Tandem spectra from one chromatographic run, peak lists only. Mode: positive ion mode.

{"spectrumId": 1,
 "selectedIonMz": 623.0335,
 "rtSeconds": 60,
 "masses": [269.9325,287.9479,351.9599,353.9583,373.9716,393.9734,413.9739,415.9724,455.9851,457.9893,475.9936,477.9931,494.0023,540.0064,541.0158,558.0144,623.0336],
 "heights": [10,8,7,11,10,21,20,21,34,6,18,42,9,84,10,25,100]}

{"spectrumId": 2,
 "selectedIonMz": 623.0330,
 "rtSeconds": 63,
 "masses": [267.9410,309.9517,331.9550,333.9627,351.9647,393.9745,413.9769,415.9744,455.9885,457.9834,475.9882,477.9889,540.0070,541.0085,558.0250,623.0345],
 "heights": [6,7,14,10,11,22,10,11,16,6,16,45,100,16,35,97]}

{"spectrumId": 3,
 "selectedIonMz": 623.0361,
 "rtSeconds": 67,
 "masses": [269.9398,274.9332,290.9258,291.9336,331.9598,351.9624,393.9709,413.9788,415.9730,455.9882,475.9935,476.9882,477.9895,478.9949,540.0081,541.0002,558.0142,623.0330],
 "heights": [7,7,8,8,10,9,21,19,11,20,27,7,39,6,100,9,22,97]}

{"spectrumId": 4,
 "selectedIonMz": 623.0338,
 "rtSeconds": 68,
 "masses": [125.9894,212.9174,247.9330,269.9449,287.9544,331.9589,333.9420,351.9591,353.9569,373.9648,391.9684,393.9734,413.9809,415.9705,455.9911,475.9930,477.9884,540.0054,541.0142,558.0177,559.0222,623.0339],
 "heights": [7,6,6,7,7,20,6,11,14,6,6,30,24,14,31,21,61,100,13,50,9,74]}

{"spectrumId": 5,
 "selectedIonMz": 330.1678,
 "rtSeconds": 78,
 "masses": [70.0607,71.0626,72.0767,84.0768,86.0930,88.0348,125.0678,129.1002,149.0580,167.0791,168.0617,168.0827,169.1342,185.0928,195.0742,196.0597,213.0864,215.1377,216.1440,225.1243,253.1157,295.1295],
 "heights": [84,5,7,5,8,17,23,12,8,11,5,6,8,80,7,16,18,100,26,28,10,21]}

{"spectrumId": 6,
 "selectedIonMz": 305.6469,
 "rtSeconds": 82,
 "masses": [70.0612,84.0407,102.0511,110.0677,111.0710,129.0965,156.0778,166.0607,176.0826,194.0940,215.1422,221.1069,239.1187,249.0966,250.0874,267.1098],
 "heights": [17,22,13,100,8,9,9,5,15,10,14,20,5,9,8,25]}

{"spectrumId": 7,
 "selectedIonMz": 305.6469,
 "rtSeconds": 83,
 "masses": [70.0608,84.0406,102.0519,110.0691,111.0697,129.1002,156.0757,166.0604,167.0778,169.1321,170.1372,176.0776,195.0739,215.1372,221.1040,239.1123,249.1001,250.1063,263.1145,267.1108],
 "heights": [25,33,13,100,8,4,4,8,5,16,4,10,5,18,31,6,10,4,4,10]}

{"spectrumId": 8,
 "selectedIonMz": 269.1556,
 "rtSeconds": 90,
 "masses": [70.0598,84.0388,84.0774,86.0917,91.0512,110.0681,119.0453,120.0470,120.0774,129.0989,136.0737,137.0771,147.0417,147.1146,175.1176,177.0087,209.0901,234.1230,239.1517,240.1320,246.1845,258.1460],
 "heights": [9,13,36,8,24,21,24,5,19,85,100,10,11,6,5,5,5,5,15,13,5,9]}

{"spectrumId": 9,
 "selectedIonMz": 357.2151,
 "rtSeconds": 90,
 "masses": [70.0602,72.0757,84.0404,84.0769,86.0908,110.0684,116.0677,129.0657,129.0998,139.0848,147.1121,195.1126,199.1093,215.1386,222.1232,223.1063,227.1020,240.1346,246.1819,256.1651,258.1453,357.2142],
 "heights": [8,5,11,26,4,24,4,4,100,5,3,5,4,6,5,5,4,21,8,6,11,10]}

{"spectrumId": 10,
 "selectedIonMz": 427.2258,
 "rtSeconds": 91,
 "masses": [70.0600,84.0392,84.0772,86.0913,102.0495,110.0685,129.1003,130.0839,138.0650,147.1105,178.1304,199.1085,211.1314,223.1550,224.1616,227.1008,251.1501,252.1463,258.1472,290.1628,352.1986,356.1450],
 "heights": [19,17,26,6,8,100,20,9,6,8,15,17,6,35,7,11,34,6,9,12,20,8]}

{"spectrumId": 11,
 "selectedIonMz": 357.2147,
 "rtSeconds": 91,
 "masses": [70.0611,84.0401,84.0773,86.0922,110.0674,116.0682,129.0998,130.1018,132.1009,147.1110,171.0771,181.0612,187.1465,195.1147,199.1077,201.1223,222.1235,224.1043,240.1331,256.1757,258.1448,357.2151],
 "heights": [13,17,31,21,36,10,100,12,7,8,7,6,6,8,9,7,13,6,18,6,9,8]}

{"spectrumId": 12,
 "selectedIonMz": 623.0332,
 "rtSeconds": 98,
 "masses": [272.1292,285.9490,289.9427,290.9365,311.9459,331.9533,354.9417,393.9682,395.9632,411.9825,413.9810,415.9742,455.9842,475.9992,477.9917,540.0083,541.0020,557.9788,558.0187,623.0330],
 "heights": [6,7,7,7,6,17,7,24,8,12,11,18,28,22,52,100,15,7,25,82]}

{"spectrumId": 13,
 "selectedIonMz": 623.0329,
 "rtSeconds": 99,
 "masses": [129.1047,240.1311,248.9844,267.9485,269.9346,311.9522,331.9529,355.1673,373.9687,393.9690,411.9821,413.9794,415.9755,424.1839,455.9883,457.9862,475.9929,477.9965,540.0051,541.0066,558.0184,623.0307],
 "heights": [13,14,10,6,8,8,12,24,6,19,14,22,26,8,20,8,22,25,100,14,35,96]}

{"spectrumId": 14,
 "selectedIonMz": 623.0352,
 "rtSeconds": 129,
 "masses": [331.9543,333.9527,351.9644,353.9597,393.9806,413.9803,455.9894,457.9876,475.9965,476.9977,477.9899,478.9994,540.0073,541.0073,558.0198,559.0173,623.0341],
 "heights": [13,10,8,6,6,16,32,12,20,6,24,6,100,12,52,5,91]}

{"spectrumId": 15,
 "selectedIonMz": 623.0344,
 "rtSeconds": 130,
 "masses": [248.9811,269.9383,289.9541,309.9523,329.9545,331.9549,351.9628,393.9734,395.9662,413.9773,414.9653,415.9801,455.9934,457.9916,475.9922,477.9888,478.9896,540.0070,541.0118,558.0175,559.0221,623.0344],
 "heights": [7,7,7,8,10,11,8,19,9,24,8,7,19,10,18,48,7,100,14,36,7,84]}

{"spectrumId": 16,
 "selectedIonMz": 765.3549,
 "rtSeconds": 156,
 "masses": [101.0699,244.1295,297.1189,314.1463,341.1847,342.1854,408.1554,425.1728,426.1789,522.2275],
 "heights": [7,38,24,11,100,25,6,21,6,6]}

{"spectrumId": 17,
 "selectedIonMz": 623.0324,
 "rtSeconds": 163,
 "masses": [136.0615,152.0551,186.9612,269.9458,331.9544,351.9647,393.9718,395.9712,413.9803,415.9795,442.1867,455.9940,457.9798,475.9971,477.9901,540.0051,541.0119,558.0165,623.0310],
 "heights": [16,8,7,12,11,12,20,9,11,12,7,15,9,20,51,80,17,40,100]}

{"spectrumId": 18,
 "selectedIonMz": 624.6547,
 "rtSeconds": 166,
 "masses": [70.0585,129.0977,157.0959,226.1174,244.1289,283.1723,393.9732,413.9765,415.9777,455.9861,475.9949,477.9883,540.0082,558.0176,622.0303,623.0331],
 "heights": [3,3,4,3,6,3,5,3,3,4,6,8,14,7,100,16]}

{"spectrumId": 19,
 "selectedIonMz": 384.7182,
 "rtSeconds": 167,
 "masses": [70.0612,84.0406,84.0765,86.0928,102.0519,110.0672,129.1000,130.0835,147.1113,155.0801,173.0895,183.0745,183.1487,211.1444,226.1565,228.1366,244.1648,245.1719,313.1844,325.1880,341.1874,358.2100],
 "heights": [50,26,31,14,47,20,48,15,21,51,40,10,47,30,10,15,100,14,10,17,15,18]}

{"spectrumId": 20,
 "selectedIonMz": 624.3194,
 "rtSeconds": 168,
 "masses": [129.0987,136.0602,157.0944,244.1273,413.9786,455.9897,475.9917,477.9933,540.0075,558.0191,622.0298],
 "heights": [2,3,2,2,2,2,3,6,13,6,100]}

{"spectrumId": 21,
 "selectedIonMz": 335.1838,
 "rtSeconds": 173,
 "masses": [72.0762,74.0549,84.0406,84.0760,102.0509,110.0681,120.0629,124.0857,129.0995,180.0756,181.1076,209.1028,235.1214,237.0988,253.1309,263.1147,264.0981,281.1254,282.1265,292.1397,320.1342,321.1342],
 "heights": [19,6,6,7,12,10,19,33,9,12,6,17,24,8,12,31,18,100,11,6,11,6]}

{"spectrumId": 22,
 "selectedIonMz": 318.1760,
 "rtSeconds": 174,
 "masses": [70.0600,72.0759,74.0557,84.0405,84.0766,86.0926,102.0507,110.0679,129.1001,130.0837,138.0643,147.1097,164.1169,166.0596,167.0823,178.1340,209.1387,220.1084,223.1573,237.1342,251.1510,258.1461],
 "heights": [27,11,8,21,41,12,22,100,43,26,10,26,10,52,8,9,26,37,17,68,16,15]}

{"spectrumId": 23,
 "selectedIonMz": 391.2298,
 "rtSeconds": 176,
 "masses": [70.0605,72.0764,84.0770,86.0925,110.0676,129.1001,130.0840,141.1013,147.1106,157.0963,167.0807,169.0945,173.1281,185.0916,185.1641,186.1225,194.1302,216.0972,226.1160,244.1297,246.1834,284.1249],
 "heights": [72,79,81,100,11,86,33,30,31,41,17,16,12,22,37,19,13,29,15,18,18,29]}

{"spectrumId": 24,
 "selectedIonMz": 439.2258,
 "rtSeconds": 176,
 "masses": [70.0602,72.0768,110.0684,129.1010,136.0830,143.1135,162.1008,171.1134,199.1071,215.1382,216.1415,221.1036,227.1021,239.1127,249.0994,267.1101,354.1730,354.6752,356.1435,378.1422,396.1523,424.1480],
 "heights": [30,20,100,9,10,21,8,8,21,67,13,30,28,11,11,23,19,12,24,11,22,14]}

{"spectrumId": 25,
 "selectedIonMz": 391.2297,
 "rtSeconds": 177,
 "masses": [70.0605,72.0763,84.0764,86.0919,129.0998,130.0829,141.0996,147.1103,157.0960,167.0807,169.0959,173.1283,185.0927,185.1645,186.1218,209.0915,216.0981,226.1183,244.1308,246.1805,284.1263,360.2220],
 "heights": [73,93,60,95,100,37,38,33,39,14,20,15,16,23,16,13,24,41,30,22,29,15]}

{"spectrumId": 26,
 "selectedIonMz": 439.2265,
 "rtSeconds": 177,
 "masses": [70.0617,72.0764,110.0682,120.0775,129.1010,143.1157,171.1105,199.1078,215.1377,221.1012,227.1023,233.1079,239.1145,244.1662,249.0997,267.1104,352.1949,354.1762,356.1475,378.1435,396.1530,424.1492],
 "heights": [17,33,100,9,9,23,8,19,59,9,25,8,12,10,14,13,14,23,30,11,22,16]}

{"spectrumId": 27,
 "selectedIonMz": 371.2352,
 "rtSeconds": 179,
 "masses": [70.0608,84.0389,84.0767,86.0921,102.0486,110.0680,118.0823,120.0791,129.1007,158.0909,169.0580,171.0739,173.1284,180.1058,195.1110,223.1587,227.1032,241.1335,251.1502,258.1487,335.1729,352.1983],
 "heights": [12,8,12,23,6,13,10,22,100,6,7,6,7,6,8,9,8,8,15,10,7,8]}

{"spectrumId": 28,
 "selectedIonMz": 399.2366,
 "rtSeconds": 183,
 "masses": [70.0608,84.0776,86.0930,110.0699,112.0823,113.0679,115.0837,120.0785,129.0605,129.1007,141.0629,181.0947,209.0925,223.1157,226.1194,251.1156,268.1434,269.1237,271.1780,286.1516,287.1575,399.2372],
 "heights": [12,9,18,10,8,10,11,7,8,10,7,8,28,8,8,9,15,12,12,100,11,90]}

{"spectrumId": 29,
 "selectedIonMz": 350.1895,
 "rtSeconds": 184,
 "masses": [70.0590,74.0565,84.0386,84.0804,86.0925,101.0675,102.0509,110.0679,111.0714,129.1010,130.0860,136.0740,142.1215,156.0748,169.1360,171.0741,181.0612,187.1439,189.0818,201.1195,217.0857,269.1627],
 "heights": [12,11,8,7,25,6,10,67,10,22,5,12,10,100,6,5,5,43,15,7,6,9]}

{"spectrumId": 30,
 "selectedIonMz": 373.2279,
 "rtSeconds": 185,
 "masses": [70.0596,84.0420,84.0765,86.0918,88.0356,101.1021,110.0670,129.0995,130.1028,132.0965,141.1004,156.0990,184.0972,195.1112,201.1227,202.1262,223.1049,240.1348,241.1381,243.1700,258.1427,260.1973],
 "heights": [6,5,55,35,9,5,6,100,6,5,11,17,5,5,59,5,5,30,7,8,5,18]}

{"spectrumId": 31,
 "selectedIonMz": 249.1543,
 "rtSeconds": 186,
 "masses": [84.0772,85.0344,86.0922,88.0354,96.0809,101.1050,110.0188,113.1044,129.0995,130.1041,132.0997,139.0837,141.1018,147.1077,156.0997,166.0860,201.1195,213.1212,222.1241,240.1359,241.1188,243.1702],
 "heights": [91,11,36,8,5,5,8,12,100,5,6,5,7,5,8,6,9,7,7,28,9,4]}

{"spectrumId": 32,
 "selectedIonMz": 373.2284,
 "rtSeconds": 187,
 "masses": [72.0759,84.0403,84.0766,86.0925,88.0337,101.1031,110.0690,129.0997,130.1013,132.0989,147.1096,156.1001,195.1103,197.1281,201.1235,202.1256,222.1232,240.1345,241.1226,243.1693,258.1438,260.1976],
 "heights": [8,14,89,79,13,7,17,100,8,8,7,30,8,7,76,7,9,44,9,9,9,24]}

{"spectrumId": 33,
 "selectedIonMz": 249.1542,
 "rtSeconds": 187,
 "masses": [84.0771,85.0372,85.0827,86.0926,87.0952,88.0329,110.0194,112.0711,113.1046,129.0990,130.1015,139.0816,141.1033,213.1214,240.1345,243.1737],
 "heights": [100,4,4,23,7,5,6,4,8,57,10,5,9,5,18,5]}

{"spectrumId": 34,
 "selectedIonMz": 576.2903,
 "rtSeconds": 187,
 "masses": [70.0599,84.0771,86.0931,110.0678,129.0987,130.0835,147.1114,201.1233,213.0862,216.1375,229.1528,234.1454,314.1352,320.1721,321.1775,327.1297,348.1686,353.1452,371.1597,456.2442,484.2328,576.2859],
 "heights": [10,18,16,100,19,11,24,8,16,7,17,19,9,18,27,8,40,9,15,8,7,9]}

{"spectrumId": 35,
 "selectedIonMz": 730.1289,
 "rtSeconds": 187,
 "masses": [70.0602,84.0757,98.0574,110.0719,126.0512,127.0851,147.0731,155.0795,157.0970,195.1124,198.1220,226.1127,227.1065,244.1306,252.1369,266.1142,283.1424,331.1686,340.1992,380.2300,477.2862,727.3704],
 "heights": [35,10,16,9,21,43,19,45,9,16,12,16,12,100,16,10,15,13,9,27,13,10]}

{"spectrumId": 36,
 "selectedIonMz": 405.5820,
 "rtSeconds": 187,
 "masses": [70.0604,84.0398,84.0767,86.0922,88.0353,98.0567,110.0647,120.0786,127.0846,129.1004,130.1019,136.0750,139.0824,157.0757,157.1077,195.1143,199.1794,201.1215,222.1215,240.1355,244.1664,258.1471],
 "heights": [18,4,39,19,4,4,4,10,4,100,9,9,5,4,4,4,8,5,6,16,7,4]}

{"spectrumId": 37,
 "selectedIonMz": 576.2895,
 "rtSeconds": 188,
 "masses": [70.0605,84.0399,84.0764,86.0909,110.0685,129.0993,130.0846,147.1102,183.1129,185.0911,201.1227,213.0856,229.1564,234.1432,320.1719,321.1772,348.1678,349.1671,371.1590,456.2470,560.2477,576.2888],
 "heights": [16,6,13,8,100,29,13,16,6,7,7,12,9,16,19,18,41,8,11,8,9,13]}

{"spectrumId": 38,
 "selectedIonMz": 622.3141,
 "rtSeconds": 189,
 "masses": [70.0593,84.0768,129.1002,185.0909,195.1135,203.1027,212.1040,230.1144,231.0999,240.1302,258.1117,353.9550,393.9698,413.9828,415.9717,455.9955,475.9954,477.9934,540.0096,541.0150,558.0164,601.2938],
 "heights": [14,8,10,14,7,100,8,15,32,12,8,8,14,10,12,8,13,32,76,11,29,9]}

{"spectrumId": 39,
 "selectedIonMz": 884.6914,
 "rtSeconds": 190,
 "masses": [70.0603,126.0552,127.0861,129.0970,147.0742,155.0822,195.1153,226.1199,244.1300,283.1804,331.1626,335.1438,339.1495,363.1443,380.1694,380.2337,387.1722,491.2052,508.2363,619.2609,676.2819,677.2841],
 "heights": [25,9,10,13,18,9,10,19,100,14,17,10,10,12,11,18,15,14,9,15,38,12]}

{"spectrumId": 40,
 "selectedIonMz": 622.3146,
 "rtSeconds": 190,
 "masses": [70.0604,84.0778,129.0985,181.0597,185.0905,189.0876,203.1010,231.0948,232.0951,240.1386,331.9598,353.9645,359.1584,393.9704,411.9831,413.9939,415.9704,455.9950,475.9970,477.9890,540.0063,558.0192],
 "heights": [36,24,29,14,24,16,97,32,16,18,27,14,16,43,15,14,15,24,27,35,100,48]}

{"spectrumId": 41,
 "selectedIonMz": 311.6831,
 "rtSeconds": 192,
 "masses": [70.0612,84.0416,84.0756,86.0923,102.0493,103.0514,110.0686,113.0664,120.0779,121.0919,129.0994,130.9953,136.0752,147.1071,209.0884,226.1564,240.1287,272.1330],
 "heights": [18,6,21,15,5,20,16,8,100,5,63,8,9,6,8,19,7,5]}

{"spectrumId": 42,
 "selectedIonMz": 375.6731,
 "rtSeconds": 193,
 "masses": [72.0767,84.0397,84.0767,86.0932,88.0348,104.0505,120.0772,129.0995,130.0843,132.0984,143.0431,147.1152,167.0445,185.0538,203.0665,219.0767,240.1349,243.1723,258.1483,259.1416,260.1974,371.2331],
 "heights": [10,13,27,17,20,24,11,100,13,8,10,7,7,29,9,11,24,7,9,7,20,13]}

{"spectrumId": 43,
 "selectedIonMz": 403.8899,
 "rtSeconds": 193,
 "masses": [70.0613,72.0760,84.0769,102.0518,110.0679,129.1004,164.1176,166.0599,180.1142,209.1399,220.1087,221.1084,223.1561,227.1033,237.1356,238.1377,240.1361,251.1513,316.1765,324.2084,350.2206,380.1945],
 "heights": [30,19,33,9,77,70,10,63,11,26,38,9,21,10,100,13,21,18,11,9,38,10]}

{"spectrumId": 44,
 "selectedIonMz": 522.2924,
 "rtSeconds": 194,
 "masses": [70.0608,72.0763,84.0766,86.0921,110.0678,129.0997,136.0727,157.0936,169.0971,185.0910,185.1645,186.1655,201.1221,213.1599,226.1197,244.1315,284.1238,291.1485,372.7010,373.1987,412.2220,416.2156],
 "heights": [35,21,28,51,15,46,11,21,12,24,100,14,20,62,25,30,29,29,29,11,23,13]}

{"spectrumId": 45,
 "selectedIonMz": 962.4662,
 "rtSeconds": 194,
 "masses": [70.0605,86.0941,101.0673,155.0825,203.1015,204.1061,226.1177,243.1094,260.1287,313.1558,314.1412,326.1430,380.2301,440.1949,463.2275,643.3074,771.3544,788.3889,828.3904,829.3848,860.9194,861.4180],
 "heights": [7,7,13,9,100,12,10,8,7,14,8,10,9,6,10,9,13,9,14,11,8,12]}

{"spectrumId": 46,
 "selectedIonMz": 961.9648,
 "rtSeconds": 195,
 "masses": [70.0603,84.0398,101.0668,155.0809,168.0645,186.0816,198.0876,203.1023,216.0967,226.1190,243.1098,297.1192,309.1152,313.1488,314.1489,326.1461,380.2258,643.3089,753.3719,771.3666,828.3962,860.9194],
 "heights": [10,7,11,11,9,9,9,100,10,16,7,9,7,13,12,9,14,21,8,16,21,8]}

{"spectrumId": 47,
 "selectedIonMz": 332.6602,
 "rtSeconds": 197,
 "masses": [70.0605,74.0542,84.0402,84.0765,86.0930,101.0672,110.0687,119.0470,120.0770,121.0799,129.1000,136.0730,156.0756,157.0789,166.0599,192.1009,197.1254,235.1200,237.1224,238.1278,239.1136,253.1305],
 "heights": [13,15,15,7,12,8,53,7,29,6,31,58,100,5,8,13,7,23,21,9,6,20]}

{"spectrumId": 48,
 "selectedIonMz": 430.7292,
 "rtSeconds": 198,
 "masses": [70.0606,84.0782,86.0921,110.0683,116.0660,120.0633,120.0789,129.0991,132.1001,141.1016,156.1021,183.1118,201.1229,202.1275,229.1171,243.1461,255.1131,268.1406,285.1690,312.1294,383.1711,400.1959],
 "heights": [7,7,34,9,8,6,5,13,8,9,16,10,100,10,5,7,10,12,5,7,9,12]}

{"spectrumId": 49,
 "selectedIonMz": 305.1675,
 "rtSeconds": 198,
 "masses": [84.0770,86.0924,87.0951,111.0886,120.0779,128.1061,129.1001,130.1035,139.0842,147.1129,166.0859,173.1289,184.1094,198.1246,209.0920,226.1196,227.1048,229.1163,244.1269,262.1409,277.1573,294.1808],
 "heights": [47,36,4,6,19,8,100,6,4,3,4,35,12,4,16,16,4,4,7,6,5,6]}

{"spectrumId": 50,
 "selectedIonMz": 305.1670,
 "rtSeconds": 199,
 "masses": [84.0766,86.0920,111.0873,120.0782,126.0899,128.1052,129.0995,130.0859,130.1030,139.0869,147.1107,166.0862,173.1274,174.1308,184.1060,201.1280,209.0906,226.1178,244.1317,262.1422,294.1824,295.1850],
 "heights": [48,38,4,14,4,5,100,6,9,4,5,4,35,5,12,4,28,13,13,5,8,4]}

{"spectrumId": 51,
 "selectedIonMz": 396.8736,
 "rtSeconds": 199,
 "masses": [70.0590,84.0413,84.0778,86.0954,88.0354,103.0519,110.0682,120.0782,121.0815,129.0981,130.0838,136.0743,147.1116,195.0860,200.1081,201.1213,208.0701,282.1222,285.1415,301.1288,370.1833,395.2052],
 "heights": [6,5,18,7,5,13,38,100,8,13,8,9,8,9,5,12,8,5,7,7,5,5]}

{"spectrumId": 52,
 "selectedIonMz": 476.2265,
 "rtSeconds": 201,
 "masses": [84.0776,86.0922,102.0522,110.0687,120.0786,129.1007,130.0838,141.0988,147.1111,156.1010,159.0748,183.1122,187.0707,199.0730,201.1228,202.1265,217.0821,234.1221,244.0911,245.0800,294.1797,316.1115],
 "heights": [10,38,16,9,19,12,11,13,15,18,14,9,22,14,100,12,8,6,6,8,18,7]}

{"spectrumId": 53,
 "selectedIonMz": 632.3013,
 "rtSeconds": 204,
 "masses": [70.0608,84.0401,86.0923,101.0653,102.0521,129.0986,159.0916,172.0587,203.1022,204.1067,259.0941,266.1135,267.1147,301.1065,313.1515,335.1736,336.1800,363.1676,430.1484,448.2525,476.2505,533.2696],
 "heights": [47,22,19,12,27,14,13,37,100,11,24,87,11,32,11,26,14,35,13,24,12,12]}

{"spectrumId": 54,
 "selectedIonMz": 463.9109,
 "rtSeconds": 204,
 "masses": [70.0605,84.0404,87.0516,102.0521,110.0683,120.0782,136.0730,157.0603,187.1056,199.1058,201.1227,215.1396,216.1004,216.1425,227.1062,228.1832,253.1663,267.1073,356.1481,396.1524,454.2422,455.2423],
 "heights": [36,12,14,14,100,17,30,18,14,18,30,62,17,17,28,13,29,30,20,14,32,13]}

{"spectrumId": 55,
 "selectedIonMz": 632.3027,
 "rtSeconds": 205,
 "masses": [70.0601,84.0759,101.0670,110.0685,136.0705,183.0757,203.1034,204.1085,209.0930,243.1088,266.1156,267.1205,280.2063,309.1210,335.1713,336.1699,363.1692,448.2575,458.2043,476.2473,533.2773,586.2643],
 "heights": [30,11,31,13,14,10,100,13,10,13,83,16,12,10,26,10,29,34,10,14,12,10]}

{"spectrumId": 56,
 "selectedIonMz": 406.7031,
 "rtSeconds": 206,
 "masses": [70.0609,84.0409,84.0755,86.0930,88.0362,102.0515,110.0689,120.0792,136.0735,146.0575,162.1016,166.0610,173.0929,197.1276,206.0801,207.1222,215.1396,235.1194,236.1212,251.0993,273.1373,398.1866],
 "heights": [18,16,12,25,8,21,21,11,51,8,10,16,18,12,10,20,29,100,11,32,8,16]}

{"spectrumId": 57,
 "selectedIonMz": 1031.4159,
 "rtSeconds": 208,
 "masses": [86.0920,229.1187,234.1097,245.0770,312.1563,340.1532,341.1549,342.0923,358.1664,360.1052,361.1097,409.1731,455.1797,456.1810,584.2222,681.2417,682.2373,699.2501,700.2478,798.3120,799.3270,885.3404],
 "heights": [17,13,47,43,12,36,13,24,10,65,11,21,89,20,64,18,12,100,46,26,12,13]}

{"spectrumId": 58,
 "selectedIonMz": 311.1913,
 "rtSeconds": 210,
 "masses": [70.0606,86.0920,110.0683,111.0714,120.0805,129.1003,136.0847,138.0648,157.1317,158.1333,162.1013,164.0812,166.0603,181.1076,203.1419,207.1244,208.1272,209.1038,217.1148,227.1137,235.1193,236.1257],
 "heights": [9,51,100,5,4,5,7,7,37,5,25,4,34,26,4,23,5,27,5,5,69,4]}

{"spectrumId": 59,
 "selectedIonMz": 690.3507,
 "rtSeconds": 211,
 "masses": [70.0609,157.0946,157.1315,167.0784,169.0995,185.0915,185.1283,186.1239,189.0859,190.0522,215.1383,233.0941,251.1054,256.1281,256.1662,268.1292,286.1422,338.1390,417.1818,435.1908,436.1967,506.2283],
 "heights": [14,16,29,12,12,22,30,11,15,10,13,10,28,10,12,27,19,12,12,100,20,23]}

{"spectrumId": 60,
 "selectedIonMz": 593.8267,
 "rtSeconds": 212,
 "masses": [72.0758,84.0399,84.0768,86.0918,87.0511,101.0683,102.0504,118.0834,129.1003,171.1108,183.1108,197.1656,212.1041,213.0868,229.1177,230.1168,242.1505,247.1280,370.2478,406.7398,455.3412,483.3350],
 "heights": [24,51,100,49,15,36,38,46,63,18,40,26,18,18,80,18,33,17,23,24,20,28]}

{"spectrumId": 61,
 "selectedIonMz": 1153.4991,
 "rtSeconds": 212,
 "masses": [294.1493,414.1262,423.1891,432.1366,630.1944,644.2889,648.2177,713.3140,731.3266,739.2874,747.2833,776.2700,842.3528,854.3174,860.3651,941.3453,942.3462,988.4186,989.4267,1135.4998,1136.4883,1153.4972],
 "heights": [12,7,7,17,7,17,8,8,7,15,8,14,13,8,17,17,10,16,8,10,9,100]}

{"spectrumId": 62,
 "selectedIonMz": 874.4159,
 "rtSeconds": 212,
 "masses": [86.0924,171.0756,185.0916,213.0869,284.1264,286.1409,304.1532,314.1388,343.1240,355.1647,373.1700,383.1927,401.2044,402.2080,403.2094,411.1874,428.2138,438.2004,456.2107,474.2219,502.2507,874.4146],
 "heights": [10,5,4,22,23,13,4,4,5,9,4,9,100,20,4,4,4,6,14,5,14,5]}

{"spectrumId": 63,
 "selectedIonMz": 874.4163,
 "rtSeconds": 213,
 "masses": [70.0597,86.0923,171.0747,185.0907,187.0703,213.0874,284.1278,285.1301,286.1419,304.1510,314.1384,326.1025,355.1643,373.1760,383.1939,385.1744,401.2049,402.2071,411.1858,456.2098,502.2515,874.4177],
 "heights": [4,12,5,6,5,31,18,5,9,5,5,5,11,4,7,5,100,16,4,13,11,7]}

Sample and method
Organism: Homo sapiens
Instrument: maXis
Clinical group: cystic fibrosis
Extract: ethyl acetate and methanol
Method: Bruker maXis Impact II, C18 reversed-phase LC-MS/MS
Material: sputum
Data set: Longitudinal CF Sputum Samples
